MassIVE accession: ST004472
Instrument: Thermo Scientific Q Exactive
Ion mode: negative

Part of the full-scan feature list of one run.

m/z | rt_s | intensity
328.168 | 410 | 6.9e4
242.078 | 411 | 4.4e4
220.031 | 413 | 2.6e5
187.039 | 413 | 1.8e5
92.034 | 414 | 3.9e5
168.137 | 414 | 1.6e5
213.051 | 414 | 1.5e5
219.142 | 414 | 1.0e5
135.048 | 414 | 6.3e4
150.115 | 414 | 4.9e4
70.965 | 414 | 4.6e4
141.030 | 414 | 4.5e4
143.028 | 414 | 4.4e4
123.048 | 416 | 6.0e4
786.334 | 416 | 4.1e4
106.041 | 417 | 1.6e5
167.998 | 417 | 1.5e5
218.935 | 417 | 1.0e5
221.041 | 420 | 1.3e5
124.905 | 420 | 5.8e4
223.038 | 420 | 4.7e4
211.036 | 422 | 1.0e5
323.011 | 422 | 9.4e4
78.919 | 422 | 5.4e4
171.831 | 422 | 4.1e4
179.035 | 423 | 1.0e5
165.055 | 423 | 1.0e5
179.094 | 424 | 5.4e4
391.070 | 426 | 1.9e5
137.083 | 426 | 1.6e5
135.020 | 426 | 6.5e4
223.798 | 426 | 4.2e4
149.024 | 427 | 2.4e5
241.030 | 427 | 9.6e4
327.181 | 427 | 8.3e4
167.035 | 427 | 7.9e4
212.834 | 427 | 6.7e4
243.046 | 427 | 6.7e4
188.023 | 427 | 5.6e4
214.833 | 427 | 5.4e4
225.099 | 427 | 4.9e4
206.082 | 429 | 3.4e5
172.088 | 429 | 1.4e5
216.078 | 429 | 1.4e5
311.104 | 429 | 1.0e5
254.051 | 429 | 9.7e4
215.070 | 429 | 6.7e4
123.858 | 429 | 6.1e4
345.087 | 430 | 4.1e5
252.054 | 430 | 2.8e5
327.077 | 430 | 7.6e4
271.041 | 430 | 5.7e4
219.077 | 430 | 5.3e4
251.115 | 430 | 5.0e4
224.165 | 432 | 1.6e5
622.997 | 432 | 1.6e5
624.994 | 432 | 1.4e5
136.862 | 432 | 1.4e5
147.066 | 432 | 1.0e5
872.009 | 432 | 9.9e4
188.035 | 432 | 8.8e4
596.495 | 433 | 1.8e5
598.492 | 433 | 1.3e5
594.498 | 433 | 1.1e5
836.507 | 433 | 8.9e4
781.008 | 433 | 8.3e4
841.999 | 433 | 8.3e4
621.000 | 433 | 8.1e4
571.991 | 433 | 7.7e4
499.988 | 433 | 7.7e4
675.002 | 433 | 6.9e4
178.051 | 433 | 6.5e4
804.000 | 433 | 5.8e4
729.334 | 433 | 5.7e4
134.866 | 435 | 4.1e5
277.478 | 435 | 1.6e5
140.923 | 435 | 1.1e5
659.997 | 435 | 1.1e5
142.919 | 435 | 1.0e5
70.927 | 435 | 9.8e4
141.030 | 435 | 8.9e4
195.889 | 435 | 8.0e4
927.008 | 435 | 7.9e4
72.923 | 435 | 7.8e4
87.946 | 435 | 7.6e4
409.092 | 435 | 6.4e4
218.935 | 435 | 6.4e4
679.662 | 435 | 5.5e4
876.001 | 435 | 5.1e4
379.490 | 435 | 4.7e4
386.480 | 436 | 8.7e4
143.970 | 436 | 8.0e4
927.673 | 436 | 7.0e4
623.996 | 437 | 2.1e5
541.495 | 437 | 8.8e4
642.994 | 437 | 8.7e4
606.993 | 437 | 8.5e4
567.996 | 437 | 8.3e4
942.013 | 437 | 7.8e4
782.338 | 437 | 7.4e4
626.991 | 437 | 6.2e4
497.991 | 437 | 6.1e4
942.678 | 437 | 4.3e4
233.045 | 437 | 4.2e4
916.510 | 437 | 4.1e4
693.669 | 437 | 4.1e4
217.062 | 437 | 4.1e4
492.486 | 439 | 2.2e5
597.494 | 439 | 1.8e5
514.993 | 439 | 1.4e5
412.981 | 439 | 1.1e5
464.320 | 439 | 1.0e5
694.334 | 439 | 7.0e4
944.676 | 439 | 6.1e4
494.483 | 439 | 4.8e4
981.344 | 439 | 4.3e4
437.486 | 440 | 3.5e5
513.995 | 440 | 2.1e5
542.493 | 440 | 1.4e5
554.656 | 440 | 1.1e5
568.995 | 440 | 1.1e5
549.996 | 440 | 8.8e4
519.320 | 440 | 7.6e4
193.892 | 440 | 7.1e4
870.677 | 440 | 6.6e4
89.942 | 440 | 6.2e4
440.481 | 440 | 5.9e4
276.978 | 440 | 5.3e4
837.673 | 440 | 5.2e4
600.489 | 440 | 5.1e4
677.997 | 440 | 5.0e4
980.677 | 440 | 4.6e4
732.998 | 440 | 4.4e4
233.950 | 440 | 4.3e4
410.984 | 442 | 3.9e5
730.002 | 442 | 1.2e5
570.992 | 442 | 1.0e5
196.063 | 442 | 9.4e4
657.999 | 442 | 8.9e4
483.319 | 442 | 8.3e4
502.318 | 442 | 7.4e4
546.487 | 442 | 4.8e4
945.509 | 442 | 4.4e4
332.478 | 443 | 4.2e5
352.989 | 443 | 2.9e5
551.993 | 443 | 2.1e5
333.477 | 443 | 1.6e5
307.974 | 443 | 1.5e5
519.986 | 443 | 1.5e5
544.490 | 443 | 1.2e5
730.668 | 443 | 1.2e5
625.993 | 443 | 1.1e5
801.338 | 443 | 1.1e5
678.996 | 443 | 1.1e5
766.669 | 443 | 1.1e5
786.999 | 443 | 9.1e4
765.337 | 443 | 8.8e4
696.331 | 443 | 8.6e4
786.000 | 443 | 8.6e4
555.322 | 443 | 8.0e4
639.666 | 443 | 8.0e4
926.343 | 443 | 7.7e4
980.011 | 443 | 7.4e4
604.330 | 443 | 7.2e4
839.503 | 443 | 7.2e4
643.661 | 443 | 7.0e4
355.484 | 443 | 6.9e4
871.343 | 443 | 6.8e4
430.316 | 443 | 6.6e4
696.997 | 443 | 6.5e4
945.342 | 443 | 5.6e4
392.984 | 443 | 5.5e4
929.006 | 443 | 5.5e4
928.340 | 443 | 5.4e4
193.894 | 443 | 5.2e4
89.943 | 443 | 4.5e4
693.002 | 443 | 4.4e4
286.912 | 443 | 4.2e4
497.659 | 445 | 4.4e5
411.983 | 445 | 4.2e5
500.321 | 445 | 3.8e5
466.983 | 445 | 2.6e5
479.991 | 445 | 1.4e5
642.329 | 445 | 1.2e5
835.010 | 445 | 1.1e5
698.661 | 445 | 1.0e5
190.054 | 445 | 9.3e4
661.329 | 445 | 6.9e4
728.004 | 445 | 6.0e4
424.991 | 445 | 5.6e4
435.489 | 446 | 3.6e5
837.339 | 446 | 2.2e5
359.978 | 446 | 1.5e5
178.949 | 446 | 1.4e5
660.662 | 446 | 9.4e4
599.491 | 446 | 9.4e4
201.967 | 446 | 9.2e4
231.953 | 446 | 7.6e4
764.672 | 446 | 7.5e4
254.970 | 446 | 7.5e4
197.958 | 446 | 7.1e4
799.341 | 446 | 6.9e4
180.946 | 446 | 6.7e4
782.006 | 446 | 6.2e4
349.996 | 446 | 5.9e4
943.511 | 446 | 5.4e4
804.666 | 446 | 5.3e4
757.502 | 446 | 5.3e4
540.496 | 446 | 5.0e4
589.991 | 446 | 4.6e4
112.914 | 446 | 4.5e4
694.667 | 447 | 4.3e5
384.483 | 447 | 4.2e5
694.001 | 447 | 4.1e5
695.998 | 447 | 3.9e5
693.335 | 447 | 3.4e5
491.488 | 447 | 3.4e5
500.987 | 447 | 3.2e5
496.993 | 447 | 2.8e5
427.653 | 447 | 2.8e5
428.319 | 447 | 2.6e5
517.323 | 447 | 2.5e5
326.487 | 447 | 2.2e5
783.005 | 447 | 2.0e5
380.489 | 447 | 1.9e5
640.998 | 447 | 1.7e5
783.670 | 447 | 1.7e5
481.988 | 447 | 1.6e5
697.995 | 447 | 1.5e5
944.011 | 447 | 1.5e5
458.995 | 447 | 1.4e5
518.654 | 447 | 1.4e5
659.330 | 447 | 1.3e5
496.327 | 447 | 1.3e5
429.650 | 447 | 1.3e5
459.993 | 447 | 1.3e5
677.664 | 447 | 1.2e5
425.657 | 447 | 1.2e5
408.655 | 447 | 1.2e5
676.999 | 447 | 1.2e5
461.658 | 447 | 1.0e5
479.325 | 447 | 1.0e5
874.006 | 447 | 9.9e4
329.981 | 447 | 9.9e4
164.035 | 447 | 9.5e4
278.476 | 447 | 9.4e4
657.334 | 447 | 9.3e4
874.671 | 447 | 9.1e4
605.662 | 447 | 9.1e4
356.483 | 447 | 9.0e4
587.994 | 447 | 8.5e4
447.984 | 447 | 8.0e4
800.006 | 447 | 6.3e4
357.061 | 447 | 5.5e4
764.006 | 447 | 5.5e4
390.987 | 447 | 5.5e4
839.668 | 447 | 5.1e4
511.998 | 447 | 4.7e4
436.487 | 449 | 4.3e5
445.321 | 449 | 3.2e5
836.008 | 449 | 2.8e5
275.481 | 449 | 2.7e5
434.490 | 449 | 2.6e5
516.657 | 449 | 2.6e5
465.984 | 449 | 2.4e5
438.484 | 449 | 2.4e5
428.985 | 449 | 2.2e5
487.494 | 449 | 2.1e5
481.322 | 449 | 2.1e5
784.336 | 449 | 2.0e5
551.327 | 449 | 1.9e5
300.984 | 449 | 1.7e5
406.990 | 449 | 1.7e5
621.999 | 449 | 1.6e5
595.497 | 449 | 1.6e5
785.667 | 449 | 1.5e5
543.492 | 449 | 1.5e5
447.318 | 449 | 1.5e5
641.663 | 449 | 1.4e5
405.992 | 449 | 1.3e5
514.660 | 449 | 1.2e5
463.654 | 449 | 1.2e5
410.651 | 449 | 1.2e5
692.004 | 449 | 1.2e5
360.977 | 449 | 1.1e5
837.505 | 449 | 1.1e5
786.333 | 449 | 1.1e5
802.003 | 449 | 1.0e5
766.003 | 449 | 1.0e5
838.505 | 449 | 9.9e4
873.339 | 449 | 9.9e4
433.492 | 449 | 9.8e4
731.998 | 449 | 9.8e4
800.672 | 449 | 9.3e4
802.670 | 449 | 9.2e4
781.673 | 449 | 9.1e4
768.000 | 449 | 8.7e4
170.024 | 449 | 8.7e4
731.332 | 449 | 8.6e4
803.335 | 449 | 8.4e4
411.317 | 449 | 8.1e4
468.980 | 449 | 7.8e4
623.330 | 449 | 7.0e4
392.318 | 449 | 6.8e4
925.677 | 449 | 6.8e4
691.339 | 449 | 6.2e4
918.507 | 449 | 6.0e4
358.480 | 449 | 5.6e4
749.001 | 449 | 5.2e4
729.003 | 449 | 5.2e4
572.990 | 449 | 4.4e4
197.884 | 449 | 4.4e4
381.487 | 450 | 4.5e5
488.492 | 450 | 3.4e5
198.954 | 450 | 2.7e5
692.669 | 450 | 2.0e5
836.674 | 450 | 2.0e5
446.652 | 450 | 1.9e5
480.656 | 450 | 1.8e5
553.990 | 450 | 1.5e5
569.994 | 450 | 1.2e5
462.323 | 450 | 1.2e5
413.980 | 450 | 1.2e5
482.654 | 450 | 1.0e5
443.324 | 450 | 1.0e5
640.331 | 450 | 9.4e4
834.010 | 450 | 9.0e4
604.996 | 450 | 8.6e4
391.653 | 450 | 7.7e4
675.667 | 450 | 7.3e4
819.672 | 450 | 7.1e4
875.337 | 450 | 6.9e4
478.660 | 450 | 6.1e4
357.481 | 450 | 6.0e4
944.509 | 450 | 5.7e4
607.658 | 450 | 5.2e4
661.993 | 450 | 4.6e4
639.000 | 450 | 4.6e4
247.980 | 450 | 4.3e4
733.996 | 450 | 4.2e4
838.005 | 452 | 4.2e5
146.967 | 452 | 3.5e5
444.655 | 452 | 2.7e5
385.481 | 452 | 2.3e5
697.329 | 452 | 1.9e5
838.670 | 452 | 1.8e5
550.662 | 452 | 1.5e5
409.320 | 452 | 1.5e5
176.952 | 452 | 1.1e5
840.667 | 452 | 1.0e5
588.660 | 452 | 1.0e5
499.323 | 452 | 9.4e4
328.983 | 452 | 9.1e4
695.000 | 452 | 8.5e4
330.980 | 452 | 8.2e4
838.338 | 452 | 6.8e4
232.924 | 452 | 6.3e4
235.005 | 452 | 5.2e4
819.005 | 452 | 5.0e4
943.345 | 452 | 4.9e4
348.997 | 452 | 4.7e4
821.002 | 452 | 4.1e4
465.651 | 452 | 4.1e4
110.917 | 453 | 3.8e5
252.973 | 453 | 3.5e5
302.981 | 453 | 3.4e5
426.988 | 453 | 2.9e5
276.479 | 453 | 2.6e5
445.987 | 453 | 2.4e5
426.322 | 453 | 2.0e5
274.482 | 453 | 1.7e5
515.326 | 453 | 1.7e5
196.973 | 453 | 1.0e5
658.665 | 453 | 1.0e5
872.674 | 453 | 1.0e5
835.341 | 453 | 9.7e4
141.973 | 453 | 8.6e4
925.010 | 453 | 7.7e4
732.664 | 453 | 7.6e4
768.665 | 453 | 7.4e4
486.495 | 453 | 7.1e4
129.940 | 453 | 6.8e4
257.925 | 453 | 5.7e4
229.956 | 453 | 5.5e4
622.664 | 453 | 5.2e4
463.487 | 453 | 5.0e4
442.658 | 453 | 4.5e4
552.658 | 455 | 2.1e5
553.324 | 455 | 1.8e5
443.990 | 455 | 1.5e5
304.978 | 455 | 1.5e5
222.077 | 455 | 1.4e5
676.333 | 455 | 9.1e4
545.489 | 455 | 8.9e4
606.328 | 455 | 8.8e4
841.001 | 455 | 7.4e4
834.675 | 455 | 7.2e4
273.484 | 455 | 6.1e4
198.970 | 455 | 5.1e4
327.984 | 455 | 4.9e4
